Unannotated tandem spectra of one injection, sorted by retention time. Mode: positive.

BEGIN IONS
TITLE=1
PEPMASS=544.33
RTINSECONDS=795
527.156 100
509.300 82
526.212 67
508.325 15
525.421 15
500.084 11
421.208 9
200.940 7
501.354 6
465.218 6
535.372 5
482.375 5
333.207 5
499.161 5
498.119 4
481.224 4
472.147 4
463.239 4
490.171 4
377.334 4
256.157 3
417.157 3
289.085 3
516.150 3
487.336 3
470.183 3
473.142 3
497.284 3
480.295 3
403.261 3
474.291 3
513.213 3
524.289 3
445.529 3
502.913 2
464.257 2
END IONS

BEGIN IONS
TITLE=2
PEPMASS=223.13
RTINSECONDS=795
205.061 100
177.104 27
163.056 23
159.016 13
151.026 9
180.996 8
195.137 8
165.080 6
187.002 6
166.990 5
145.008 4
149.117 4
205.946 3
190.968 3
179.084 3
161.011 3
135.117 3
137.151 3
121.089 2
204.171 2
146.960 2
139.108 2
208.001 2
147.919 2
END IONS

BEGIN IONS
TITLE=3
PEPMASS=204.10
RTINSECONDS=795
172.003 100
186.937 97
186.000 96
144.045 67
125.922 43
176.039 41
158.979 40
129.021 29
167.971 23
120.959 18
155.041 8
162.055 8
137.958 5
91.026 5
157.958 5
143.049 5
112.031 4
175.005 4
153.930 2
112.982 2
146.974 2
END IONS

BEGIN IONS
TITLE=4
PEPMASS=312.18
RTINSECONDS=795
294.050 100
295.033 61
267.068 28
266.172 18
276.169 13
277.006 11
252.254 10
268.098 8
279.969 6
249.004 6
284.217 6
253.205 6
230.158 5
248.257 4
270.227 4
258.291 4
254.912 3
232.292 3
181.139 3
186.200 3
282.021 3
297.155 2
297.736 2
293.326 2
302.911 2
224.106 2
118.933 2
END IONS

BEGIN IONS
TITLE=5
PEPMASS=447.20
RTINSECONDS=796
429.113 100
430.105 16
411.128 15
428.138 14
401.129 12
403.196 9
410.300 7
402.206 7
383.202 6
385.176 4
319.012 4
437.968 4
367.227 3
387.206 3
412.256 3
393.027 3
365.299 3
416.978 2
309.301 2
386.370 2
END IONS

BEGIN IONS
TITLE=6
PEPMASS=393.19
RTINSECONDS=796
375.138 100
376.046 18
357.180 18
347.047 8
365.102 6
349.118 6
348.014 5
265.114 5
311.050 4
329.136 4
319.170 4
333.294 4
301.121 3
221.076 3
249.193 3
339.052 3
335.268 3
248.206 2
313.306 2
267.018 2
358.105 2
END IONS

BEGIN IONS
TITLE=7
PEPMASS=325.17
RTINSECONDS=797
307.124 100
268.116 58
269.110 37
289.047 10
279.099 10
308.201 8
297.109 7
293.073 6
281.004 5
280.155 5
265.008 5
261.003 4
251.061 4
283.080 4
270.964 3
237.116 3
253.029 2
247.151 2
198.932 2
262.928 2
END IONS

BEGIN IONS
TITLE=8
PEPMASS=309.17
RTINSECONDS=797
291.060 100
240.172 43
273.027 18
263.123 17
238.157 15
281.225 11
290.160 8
265.132 7
184.135 6
245.059 6
292.123 6
249.116 5
172.148 5
266.170 5
221.122 4
231.159 4
277.019 4
264.192 3
280.048 3
255.141 3
247.085 3
235.101 3
279.050 2
267.259 2
300.041 2
115.959 2
233.128 2
251.243 2
253.213 2
227.117 2
END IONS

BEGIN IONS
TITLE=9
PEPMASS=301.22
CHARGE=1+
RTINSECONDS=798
240.163 100
241.148 46
283.062 15
174.029 6
137.954 5
259.055 3
214.228 3
154.120 2
161.058 2
265.165 2
255.042 2
284.033 2
137.004 2
END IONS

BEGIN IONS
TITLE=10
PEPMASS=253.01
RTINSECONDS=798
235.038 100
106.991 46
234.187 18
124.995 15
207.151 13
193.043 11
217.154 7
225.119 5
209.124 5
188.945 4
211.222 4
195.061 3
206.188 3
197.031 3
175.067 3
235.983 2
178.978 2
190.954 2
209.934 2
END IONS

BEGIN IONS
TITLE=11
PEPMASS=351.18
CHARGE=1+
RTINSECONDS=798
333.080 100
315.050 23
305.183 13
332.295 10
334.103 9
287.011 6
307.073 5
289.068 4
306.097 4
223.027 3
291.107 3
273.112 3
323.137 3
319.221 3
271.108 3
297.147 2
277.095 2
304.679 2
END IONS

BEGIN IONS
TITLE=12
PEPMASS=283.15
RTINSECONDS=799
265.070 100
247.076 16
237.211 15
255.132 11
223.092 11
266.026 9
239.156 7
250.883 6
209.091 6
241.069 5
211.029 4
268.301 4
227.071 4
264.168 4
173.030 4
134.159 3
218.949 3
175.055 3
213.120 3
155.031 3
181.036 2
155.952 2
240.119 2
229.179 2
184.232 2
212.200 2
123.057 2
END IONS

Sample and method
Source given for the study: Coral reef sea water
Acquired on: 7T LTQ FT Ultra, Thermo Fisher Scientific
Treatment: off reef seawater
Setting: near-shore hard bottom reef
Method: reverse phase LC, positive ESI, FT-ICR
Material: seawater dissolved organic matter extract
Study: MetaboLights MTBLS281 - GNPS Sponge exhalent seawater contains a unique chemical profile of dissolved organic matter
